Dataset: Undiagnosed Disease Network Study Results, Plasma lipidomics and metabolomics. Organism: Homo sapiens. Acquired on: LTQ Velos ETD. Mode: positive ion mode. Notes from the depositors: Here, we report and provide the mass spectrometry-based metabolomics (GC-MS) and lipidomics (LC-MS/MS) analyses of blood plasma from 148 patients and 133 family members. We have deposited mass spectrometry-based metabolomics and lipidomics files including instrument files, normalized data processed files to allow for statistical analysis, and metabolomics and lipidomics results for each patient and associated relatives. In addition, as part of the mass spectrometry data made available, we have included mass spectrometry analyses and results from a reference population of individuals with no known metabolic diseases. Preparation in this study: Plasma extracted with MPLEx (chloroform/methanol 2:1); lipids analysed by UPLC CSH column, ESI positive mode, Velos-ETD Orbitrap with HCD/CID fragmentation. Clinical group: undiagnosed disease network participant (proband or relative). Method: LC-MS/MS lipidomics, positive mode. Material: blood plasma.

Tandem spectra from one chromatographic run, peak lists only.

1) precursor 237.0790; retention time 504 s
tall: m/z 219.2106
medium: m/z 104.0427	109.1156	176.9497	179.1553	191.1383
short: m/z 125.0653	137.1098	152.1700	196.9108

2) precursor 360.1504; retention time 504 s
tall: m/z 342.2624	343.1192
medium: m/z 228.0502	282.9406	300.3516
short: m/z 109.1186	163.1013	203.0248	296.2836	318.7917

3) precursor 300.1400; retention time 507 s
tall: m/z 282.3315	283.2680
medium: m/z 127.0820	168.0932	180.9237	213.1064	225.1087	265.1599
short: m/z 128.0549	258.2012

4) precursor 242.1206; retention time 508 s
tall: m/z 182.0210	196.2346	224.1386	225.1116
medium: m/z 156.1213	169.1242	184.1449	194.1514	207.0914	212.1176

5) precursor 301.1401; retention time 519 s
tall: m/z 301.1432
short: m/z 106.0649	240.2325

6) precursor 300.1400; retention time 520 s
tall: m/z 265.2197	267.3067	281.1469	282.2572
medium: m/z 179.1228	195.0093	243.1566	245.2145	252.0238	254.2990

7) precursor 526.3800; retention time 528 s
tall: m/z 183.9966	184.9956	508.2975
medium: m/z 185.9831	509.3643
short: m/z 327.1118	470.1609	490.3501	506.2727	507.4241

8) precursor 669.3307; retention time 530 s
tall: m/z 369.1829	557.2072	613.2692	669.3320
medium: m/z 181.0263	283.1095	313.1202
short: m/z 245.0941	383.1981	501.1448

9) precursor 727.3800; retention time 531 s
tall: m/z 668.8330	669.4973	709.0936
medium: m/z 410.9650	483.3754	642.4387	650.8057	659.3764	667.4281	691.3606

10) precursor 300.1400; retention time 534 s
tall: m/z 283.2513
medium: m/z 282.2140
short: m/z 227.1786	254.1427	257.2778

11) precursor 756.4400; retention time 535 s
tall: m/z 669.2767	713.4218
medium: m/z 613.2684	658.3535	670.8110	671.5782	698.4098	720.3292	737.8041	738.5150

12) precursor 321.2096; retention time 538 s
tall: m/z 285.2536	303.1663
medium: m/z 177.1631	194.9534	208.9872	233.1051	247.1388	261.1890	263.1421	277.1687
